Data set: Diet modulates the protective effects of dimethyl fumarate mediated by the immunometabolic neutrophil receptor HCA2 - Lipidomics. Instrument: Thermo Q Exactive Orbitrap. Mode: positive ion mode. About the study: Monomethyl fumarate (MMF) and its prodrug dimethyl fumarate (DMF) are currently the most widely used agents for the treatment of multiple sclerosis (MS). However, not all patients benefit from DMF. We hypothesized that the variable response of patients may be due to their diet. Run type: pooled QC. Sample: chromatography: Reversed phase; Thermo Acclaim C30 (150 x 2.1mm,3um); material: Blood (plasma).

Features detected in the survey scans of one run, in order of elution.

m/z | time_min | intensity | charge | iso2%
1170.319 | 7.90 | 4.6e5 | - | -
1538.111 | 7.96 | 8.5e6 | 1 | 45
1667.106 | 7.96 | 5.3e6 | 1 | 52
1195.329 | 7.96 | 5.0e6 | 2 | -
1560.093 | 7.96 | 4.2e6 | 1 | -
586.436 | 7.96 | 3.7e6 | 1 | -
1689.084 | 7.96 | 2.9e6 | 1 | 70
1586.610 | 7.96 | 2.5e6 | - | -
1182.824 | 7.96 | 2.0e6 | 2 | -
1654.090 | 7.96 | 1.9e6 | 1 | 44
805.052 | 7.96 | 1.6e6 | 1 | -
1208.332 | 7.96 | 1.3e6 | - | -
1598.614 | 7.96 | 1.2e6 | 2 | -
1628.084 | 7.96 | 1.2e6 | 1 | -
1573.604 | 7.96 | 1.2e6 | 2 | -
889.524 | 7.96 | 1.0e6 | 1 | -
1087.683 | 7.96 | 9.8e5 | - | -
1208.834 | 7.96 | 9.2e5 | - | -
1625.090 | 7.96 | 9.1e5 | 2 | -
1744.066 | 7.96 | 8.8e5 | - | -
1648.584 | 7.96 | 6.7e5 | - | -
1766.047 | 7.96 | 6.6e5 | - | -
714.505 | 7.96 | 5.9e5 | - | -
1620.599 | 7.96 | 5.6e5 | - | -
1671.083 | 7.96 | 5.5e5 | - | -
792.041 | 7.96 | 4.4e5 | - | -
573.487 | 7.96 | 4.4e5 | - | -
1698.067 | 7.96 | 4.4e5 | 2 | -
902.573 | 8.01 | 1.2e7 | 1 | 18
872.536 | 8.01 | 8.9e6 | 1 | 14
820.523 | 8.01 | 3.9e6 | 1 | -
907.529 | 8.01 | 3.9e6 | 1 | -
885.546 | 8.01 | 3.8e6 | 1 | 26
1638.143 | 8.01 | 2.4e6 | - | -
1551.116 | 8.01 | 1.9e6 | - | -
1711.067 | 8.01 | 1.4e6 | 1 | 85
841.617 | 8.01 | 1.3e6 | 1 | -
1660.125 | 8.01 | 1.3e6 | - | -
1572.092 | 8.01 | 1.2e6 | 1 | -
771.561 | 8.01 | 9.5e5 | - | -
811.599 | 8.01 | 9.3e5 | - | -
794.057 | 8.01 | 7.7e5 | - | -
828.611 | 8.01 | 6.2e5 | - | -
1547.088 | 8.01 | 6.1e5 | - | -
911.615 | 8.01 | 6.1e5 | - | -
1258.310 | 8.01 | 5.7e5 | - | -
791.575 | 8.01 | 5.2e5 | - | -
1738.093 | 8.01 | 4.2e5 | - | -
852.558 | 8.07 | 9.2e6 | 1 | -
878.566 | 8.07 | 6.6e6 | 1 | -
790.534 | 8.07 | 4.3e6 | 1 | -
857.518 | 8.07 | 3.7e6 | 1 | -
835.532 | 8.07 | 3.5e6 | 1 | -
764.522 | 8.07 | 2.6e6 | 1 | -
664.527 | 8.07 | 2.2e6 | 1 | -
1617.088 | 8.07 | 1.9e6 | 1 | 59
1640.071 | 8.07 | 1.6e6 | - | -
929.509 | 8.07 | 1.2e6 | 1 | -
940.522 | 8.07 | 1.2e6 | 1 | -
779.605 | 8.07 | 1.1e6 | - | -
1615.152 | 8.07 | 1.1e6 | - | -
810.599 | 8.07 | 1.1e6 | - | -
914.637 | 8.07 | 9.7e5 | 2 | -
892.625 | 8.07 | 8.3e5 | 2 | -
745.479 | 8.07 | 7.6e5 | 1 | -
862.507 | 8.07 | 7.5e5 | - | -
946.557 | 8.07 | 5.4e5 | - | -
817.050 | 8.07 | 4.4e5 | - | -
690.539 | 8.12 | 5.8e5 | - | -
1008.511 | 8.12 | 5.2e5 | - | -
829.678 | 8.12 | 4.2e5 | - | -
601.518 | 8.18 | 9.6e6 | 1 | -
839.552 | 8.18 | 4.3e6 | 1 | -
816.549 | 8.18 | 3.8e6 | 1 | -
1476.855 | 8.18 | 3.1e6 | 1 | 39
882.598 | 8.18 | 1.9e6 | 1 | 18
1498.836 | 8.18 | 1.9e6 | 1 | -
1493.881 | 8.18 | 1.7e6 | 1 | -
822.525 | 8.18 | 1.5e6 | 1 | -
884.534 | 8.18 | 1.3e6 | - | -
797.576 | 8.18 | 4.9e5 | - | -
854.565 | 8.24 | 9.7e6 | - | -
623.502 | 8.24 | 9.0e6 | 1 | -
740.558 | 8.24 | 8.8e6 | 1 | -
846.521 | 8.24 | 6.2e6 | - | -
816.588 | 8.24 | 4.6e6 | 1 | -
714.541 | 8.24 | 1.6e6 | - | -
1605.090 | 8.24 | 6.2e5 | - | -
1651.066 | 8.24 | 4.6e5 | - | -
740.522 | 8.29 | 3.3e6 | 1 | -
827.596 | 8.29 | 3.1e6 | - | -
649.516 | 8.29 | 2.7e6 | - | -
750.563 | 8.29 | 1.4e6 | - | -
1526.114 | 8.29 | 9.6e5 | - | -
622.480 | 8.29 | 7.7e5 | - | -
805.618 | 8.35 | 8.5e6 | - | -
1550.110 | 8.35 | 7.1e6 | 1 | 49
1610.106 | 8.35 | 6.5e6 | 1 | -
896.533 | 8.35 | 5.4e6 | 1 | -
1984.360 | 8.35 | 1.8e6 | - | -
1575.113 | 8.35 | 1.6e6 | - | -
1548.096 | 8.35 | 1.3e6 | - | -
1583.113 | 8.39 | 1.1e7 | 1 | 54
2037.891 | 8.39 | 1.0e7 | - | -
2440.669 | 8.39 | 8.5e6 | 1 | 62
1576.126 | 8.39 | 6.4e6 | 1 | 49
1635.618 | 8.39 | 6.0e6 | 1 | 29
1623.618 | 8.39 | 5.6e6 | 2 | -
766.572 | 8.39 | 4.9e6 | 1 | -
2026.897 | 8.39 | 4.8e6 | 1 | -
2026.394 | 8.39 | 4.6e6 | 1 | 70
1985.376 | 8.39 | 4.6e6 | - | -
2039.397 | 8.39 | 4.5e6 | - | -
1974.901 | 8.39 | 4.1e6 | 1 | -
1964.404 | 8.39 | 4.1e6 | - | -
1179.830 | 8.39 | 3.8e6 | 1 | -
2020.389 | 8.39 | 2.4e6 | - | -
2391.672 | 8.39 | 2.4e6 | - | -
847.597 | 8.39 | 2.0e6 | - | -
2015.400 | 8.39 | 1.7e6 | 2 | -
845.520 | 8.39 | 1.3e6 | - | -
1963.394 | 8.39 | 1.3e6 | - | -
1583.617 | 8.44 | 9.7e6 | 1 | 23
1986.391 | 8.44 | 9.5e6 | 1 | 32
1986.892 | 8.44 | 8.9e6 | 1 | -
2337.674 | 8.44 | 7.3e6 | - | -
1531.618 | 8.44 | 5.0e6 | - | -
1935.396 | 8.44 | 4.7e6 | - | -
1571.619 | 8.44 | 4.6e6 | 2 | -
685.560 | 8.44 | 4.4e6 | 1 | -
1975.404 | 8.44 | 4.2e6 | - | -
1935.889 | 8.44 | 3.8e6 | - | -
2039.905 | 8.44 | 3.5e6 | 1 | -
1582.614 | 8.44 | 3.5e6 | - | -
2036.882 | 8.44 | 3.1e6 | - | -
1220.340 | 8.44 | 2.5e6 | 2 | -
2377.671 | 8.44 | 2.5e6 | - | -
1459.118 | 8.44 | 2.4e6 | - | -
1428.123 | 8.44 | 2.4e6 | 1 | -
1181.341 | 8.44 | 2.1e6 | - | -
1485.131 | 8.44 | 2.0e6 | 1 | -
2415.676 | 8.44 | 1.8e6 | 1 | -
1667.098 | 8.44 | 1.3e6 | 1 | -
776.577 | 8.50 | 1.1e7 | 1 | -
1535.155 | 8.50 | 1.1e7 | 1 | -
1596.125 | 8.50 | 3.9e6 | 1 | 59
2050.897 | 8.50 | 3.7e6 | 2 | -
1999.394 | 8.50 | 3.3e6 | - | -
716.554 | 8.50 | 3.2e6 | - | -
2000.899 | 8.50 | 2.8e6 | - | -
1647.618 | 8.50 | 2.7e6 | 2 | -
2340.676 | 8.50 | 2.3e6 | - | -
790.577 | 8.50 | 2.3e6 | - | -
2012.399 | 8.50 | 2.2e6 | - | -
1233.344 | 8.50 | 2.1e6 | - | -
1533.619 | 8.50 | 1.8e6 | - | -
1649.128 | 8.50 | 1.4e6 | - | -
802.593 | 8.56 | 5.6e6 | 1 | -
1557.130 | 8.56 | 3.3e6 | 1 | -
1244.842 | 8.56 | 1.9e6 | - | -
1653.089 | 8.56 | 1.3e6 | - | -
728.519 | 8.62 | 1.0e7 | 1 | -
599.502 | 8.62 | 9.9e6 | 1 | -
1544.205 | 8.62 | 9.9e6 | - | -
1604.082 | 8.62 | 2.1e6 | - | -
1560.092 | 8.66 | 8.7e6 | 1 | -
625.517 | 8.66 | 8.2e6 | 1 | -
841.568 | 8.66 | 4.1e6 | - | -
1438.078 | 8.66 | 4.0e6 | - | -
1488.093 | 8.73 | 7.2e6 | 1 | -
1520.207 | 8.73 | 6.4e6 | 1 | 43
613.518 | 8.73 | 3.3e6 | - | -
1606.099 | 8.73 | 2.8e6 | - | -
797.587 | 8.73 | 2.4e6 | - | -
2343.669 | 8.79 | 8.4e6 | 1 | -
623.503 | 8.79 | 7.8e6 | - | -
1976.888 | 8.79 | 4.8e6 | 2 | -
2345.176 | 8.79 | 4.7e6 | 2 | -
1941.894 | 8.79 | 4.4e6 | - | -
1586.610 | 8.79 | 3.6e6 | 1 | -
1195.327 | 8.79 | 3.1e6 | 2 | -
1526.127 | 8.83 | 1.1e7 | - | -
2368.173 | 8.83 | 9.4e6 | 2 | -
2367.673 | 8.83 | 8.1e6 | - | -
2359.696 | 8.83 | 7.3e6 | 1 | 39
1954.903 | 8.83 | 7.3e6 | - | -
1965.897 | 8.83 | 5.9e6 | 2 | -
1575.117 | 8.83 | 5.6e6 | 2 | -
2332.677 | 8.83 | 4.0e6 | - | -
2306.687 | 8.83 | 3.8e6 | - | -
781.988 | 8.83 | 2.6e6 | - | -
2761.451 | 8.83 | 2.1e6 | - | -
2356.175 | 8.83 | 2.0e6 | 2 | -
2372.702 | 8.90 | 9.2e6 | 1 | -
2381.178 | 8.90 | 7.0e6 | 2 | -
1990.899 | 8.90 | 5.5e6 | - | -
1573.104 | 8.90 | 4.5e6 | - | -
575.502 | 8.90 | 4.3e6 | 1 | -
1599.621 | 8.90 | 3.3e6 | - | -
1184.338 | 8.90 | 3.0e6 | 2 | -
1605.085 | 8.90 | 2.3e6 | - | -
2353.673 | 8.90 | 1.9e6 | - | -
1208.335 | 8.90 | 1.5e6 | - | -
1490.112 | 9.02 | 7.7e6 | 1 | 38
1932.914 | 9.02 | 6.6e6 | - | -
1516.930 | 9.08 | 1.2e7 | - | -
705.588 | 9.08 | 9.1e6 | 1 | -
1516.970 | 9.08 | 8.0e6 | - | -
379.027 | 9.08 | 6.3e6 | - | -
379.278 | 9.08 | 5.4e6 | - | -
1909.428 | 9.08 | 4.8e6 | - | -
2288.703 | 9.08 | 3.9e6 | - | -
1148.337 | 9.08 | 2.5e6 | 2 | -
260.228 | 9.08 | 2.3e6 | - | -
758.682 | 9.14 | 9.8e6 | - | -
1916.893 | 9.14 | 8.1e6 | 2 | -
1527.113 | 9.14 | 6.5e6 | 2 | -
758.436 | 9.14 | 4.8e6 | - | -
2688.966 | 9.14 | 2.8e6 | - | -
758.022 | 9.14 | 2.7e6 | - | -
2690.974 | 9.14 | 2.6e6 | - | -
1538.609 | 9.19 | 1.2e7 | 2 | -
2308.677 | 9.19 | 9.4e6 | 2 | -
1929.891 | 9.19 | 9.1e6 | 2 | -
1540.624 | 9.19 | 8.4e6 | 1 | -
1569.609 | 9.19 | 8.1e6 | - | -
1942.396 | 9.19 | 6.1e6 | 2 | -
1595.175 | 9.19 | 5.5e6 | - | -
2301.700 | 9.19 | 4.4e6 | 1 | -
2321.182 | 9.19 | 4.3e6 | 2 | -
1159.332 | 9.19 | 4.0e6 | 2 | -
1921.926 | 9.19 | 3.9e6 | - | -
796.522 | 9.19 | 3.8e6 | - | -
1928.400 | 9.19 | 3.7e6 | 1 | -
1922.405 | 9.19 | 3.7e6 | - | -
2320.674 | 9.19 | 3.3e6 | - | -
1949.396 | 9.19 | 2.3e6 | - | -
1955.913 | 9.24 | 8.8e6 | 1 | 108
2348.200 | 9.24 | 7.3e6 | 2 | -
1172.338 | 9.24 | 6.8e6 | 2 | -
2334.694 | 9.24 | 6.8e6 | 2 | -
2326.702 | 9.24 | 5.2e6 | - | -
2338.193 | 9.24 | 4.8e6 | - | -
1933.415 | 9.24 | 4.6e6 | - | -
1174.856 | 9.24 | 4.5e6 | - | -
1161.351 | 9.24 | 4.3e6 | 2 | -
1576.134 | 9.24 | 3.9e6 | - | -
2361.212 | 9.24 | 3.4e6 | - | -
651.532 | 9.24 | 3.2e6 | - | -
1576.624 | 9.24 | 3.0e6 | 2 | -
1563.622 | 9.24 | 2.2e6 | - | -
1967.910 | 9.24 | 1.6e6 | 2 | -
1551.117 | 9.30 | 1.2e7 | 2 | -
770.567 | 9.30 | 1.0e7 | 1 | -
833.588 | 9.30 | 8.2e6 | - | -
1566.640 | 9.30 | 6.7e6 | - | -
1582.619 | 9.30 | 6.3e6 | - | -
1185.343 | 9.30 | 5.9e6 | 2 | -
816.591 | 9.30 | 4.6e6 | - | -
2338.692 | 9.30 | 3.0e6 | - | -
1591.645 | 9.30 | 2.6e6 | - | -
2351.698 | 9.30 | 2.6e6 | - | -
717.591 | 9.36 | 8.9e6 | 1 | -
846.597 | 9.36 | 4.3e6 | 1 | -
874.555 | 9.36 | 4.0e6 | - | -
1632.114 | 9.36 | 1.4e6 | 1 | -
706.541 | 9.36 | 1.2e6 | - | -
842.626 | 9.43 | 9.1e6 | 1 | -
1583.171 | 9.48 | 1.1e7 | 1 | 64
1559.173 | 9.48 | 1.0e7 | 1 | -
1535.172 | 9.48 | 8.0e6 | 1 | -
1615.145 | 9.48 | 4.9e6 | - | -
603.534 | 9.48 | 3.8e6 | - | -
1573.182 | 9.48 | 2.5e6 | - | -
1638.141 | 9.48 | 2.4e6 | - | -
1604.642 | 9.48 | 1.1e6 | - | -
575.502 | 9.54 | 8.4e6 | 1 | -
1645.113 | 9.54 | 5.5e6 | 1 | -
1605.169 | 9.54 | 4.5e6 | - | -
1662.150 | 9.54 | 4.2e6 | 1 | -
751.600 | 9.54 | 4.0e6 | - | -
1718.121 | 9.54 | 3.9e6 | - | -
809.525 | 9.54 | 3.8e6 | - | -
784.661 | 9.60 | 9.1e6 | - | -
1555.149 | 9.60 | 6.2e6 | 1 | -
1499.173 | 9.60 | 6.1e6 | 1 | -
1600.164 | 9.60 | 4.8e6 | 1 | -
341.304 | 9.60 | 2.8e6 | - | -
2558.693 | 9.60 | 2.8e6 | - | -
2583.701 | 9.60 | 2.6e6 | - | -
785.648 | 9.60 | 2.5e6 | - | -
1626.183 | 9.60 | 2.5e6 | 1 | -
1634.130 | 9.60 | 1.9e6 | - | -
716.557 | 9.60 | 1.6e6 | - | -
1504.129 | 9.60 | 1.3e6 | 1 | -
909.545 | 9.67 | 1.1e7 | 1 | 18
1550.150 | 9.67 | 1.0e7 | 1 | 56
1574.149 | 9.67 | 7.4e6 | 1 | -
1530.144 | 9.67 | 6.7e6 | 1 | 44
1519.180 | 9.67 | 6.1e6 | - | -
1721.154 | 9.67 | 5.9e6 | 1 | -
601.519 | 9.67 | 5.7e6 | 1 | -
1693.120 | 9.67 | 3.3e6 | 1 | -
1796.096 | 9.67 | 3.2e6 | 1 | -
1719.134 | 9.72 | 2.9e6 | 1 | -
931.524 | 9.72 | 1.8e6 | - | -
1742.121 | 9.72 | 7.1e5 | - | -
1580.163 | 9.77 | 9.5e6 | 1 | 64
1606.177 | 9.77 | 6.2e6 | 1 | 42
1614.140 | 9.77 | 4.7e6 | - | -
788.556 | 9.77 | 4.6e6 | 1 | -
774.544 | 9.77 | 4.1e6 | - | -
1683.139 | 9.77 | 2.1e6 | 1 | -
1210.860 | 9.77 | 1.5e6 | - | -
1224.366 | 9.77 | 1.4e6 | - | -
1665.160 | 9.77 | 1.4e6 | - | -
1743.138 | 9.77 | 1.2e6 | 1 | -
743.608 | 9.77 | 1.2e6 | - | -
1599.143 | 9.77 | 1.2e6 | - | -
898.551 | 9.77 | 9.3e5 | - | -
632.523 | 9.77 | 7.7e5 | - | -
633.527 | 9.77 | 5.1e5 | - | -
1604.166 | 9.83 | 5.2e6 | - | -
1647.129 | 9.83 | 3.3e6 | 1 | -
1628.157 | 9.83 | 3.2e6 | - | -
1630.185 | 9.83 | 2.9e6 | 1 | -
1659.140 | 9.83 | 2.4e6 | 1 | 64
1565.128 | 9.83 | 1.5e6 | - | -
814.570 | 9.83 | 1.3e6 | 1 | -
1682.129 | 9.83 | 1.1e6 | - | -
1635.149 | 9.83 | 9.5e5 | - | -
840.586 | 9.83 | 9.1e5 | - | -
769.553 | 9.83 | 7.2e5 | - | -
714.541 | 9.83 | 6.9e5 | - | -
1623.129 | 9.83 | 6.5e5 | - | -
829.618 | 9.89 | 9.0e6 | 1 | 15
885.546 | 9.89 | 5.8e6 | 1 | -
863.563 | 9.89 | 5.6e6 | 1 | -
812.543 | 9.89 | 2.6e6 | - | -
804.612 | 9.89 | 2.5e6 | 1 | -
907.528 | 9.89 | 2.1e6 | - | -
1670.117 | 9.89 | 1.5e6 | - | -
845.587 | 9.89 | 1.5e6 | - | -
825.611 | 9.89 | 6.7e5 | - | -
780.552 | 9.95 | 9.8e6 | 1 | -
570.547 | 9.95 | 8.9e6 | 1 | -
1197.879 | 9.95 | 7.6e6 | - | -
1469.013 | 9.95 | 6.0e6 | 1 | 55
1447.030 | 9.95 | 4.8e6 | 1 | -
1495.027 | 9.95 | 4.1e6 | 1 | -
1473.044 | 9.95 | 2.8e6 | 1 | -
844.621 | 9.95 | 2.6e6 | - | -
1439.045 | 9.95 | 1.5e6 | - | -
828.550 | 9.95 | 8.5e5 | - | -
849.543 | 9.95 | 5.3e5 | - | -
723.510 | 10.01 | 1.2e7 | - | -
750.543 | 10.01 | 8.1e6 | - | -
722.503 | 10.01 | 6.0e6 | - | -
701.409 | 10.01 | 4.3e6 | - | -
625.519 | 10.01 | 3.8e6 | - | -
439.203 | 10.01 | 3.4e6 | - | -
651.535 | 10.01 | 3.4e6 | - | -
804.552 | 10.01 | 2.8e6 | 1 | -
682.538 | 10.01 | 2.5e6 | - | -
900.570 | 10.01 | 2.1e6 | 1 | -
667.444 | 10.01 | 1.8e6 | - | -
740.558 | 10.01 | 1.7e6 | 1 | -
609.523 | 10.01 | 1.6e6 | - | -
867.583 | 10.01 | 1.5e6 | - | -
752.553 | 10.01 | 1.1e6 | - | -
764.558 | 10.05 | 4.7e6 | 1 | -
1457.009 | 10.05 | 4.5e6 | 1 | 47
886.630 | 10.05 | 2.3e6 | 1 | -
1541.174 | 10.11 | 6.9e6 | - | -
1566.190 | 10.11 | 5.5e6 | - | -
1562.187 | 10.11 | 5.1e6 | 1 | -
820.579 | 10.11 | 3.9e6 | 1 | -
862.555 | 10.11 | 3.6e6 | - | -
1588.182 | 10.11 | 2.9e6 | - | -
793.558 | 10.11 | 1.5e6 | - | -
1196.875 | 10.11 | 7.9e5 | - | -
1582.180 | 10.17 | 8.8e6 | 1 | 64
1600.165 | 10.17 | 3.6e6 | 1 | -
1574.151 | 10.17 | 3.6e6 | 1 | -
1577.158 | 10.17 | 3.1e6 | - | -
1509.107 | 10.17 | 3.0e6 | - | -
1590.654 | 10.17 | 2.4e6 | - | -
1526.149 | 10.17 | 2.0e6 | 1 | -
1198.362 | 10.17 | 1.9e6 | - | -
1550.131 | 10.17 | 1.1e6 | - | -
874.554 | 10.23 | 5.7e6 | 1 | -
1616.659 | 10.23 | 2.9e6 | 1 | -
1211.866 | 10.23 | 2.9e6 | - | -
1603.656 | 10.23 | 2.8e6 | 1 | -
577.519 | 10.23 | 1.9e6 | - | -
1534.116 | 10.23 | 1.8e6 | 1 | -
1658.131 | 10.23 | 1.3e6 | - | -
1640.159 | 10.30 | 1.2e7 | 1 | 87
1606.183 | 10.30 | 8.2e6 | 1 | 57
1628.195 | 10.30 | 6.7e6 | 1 | 76
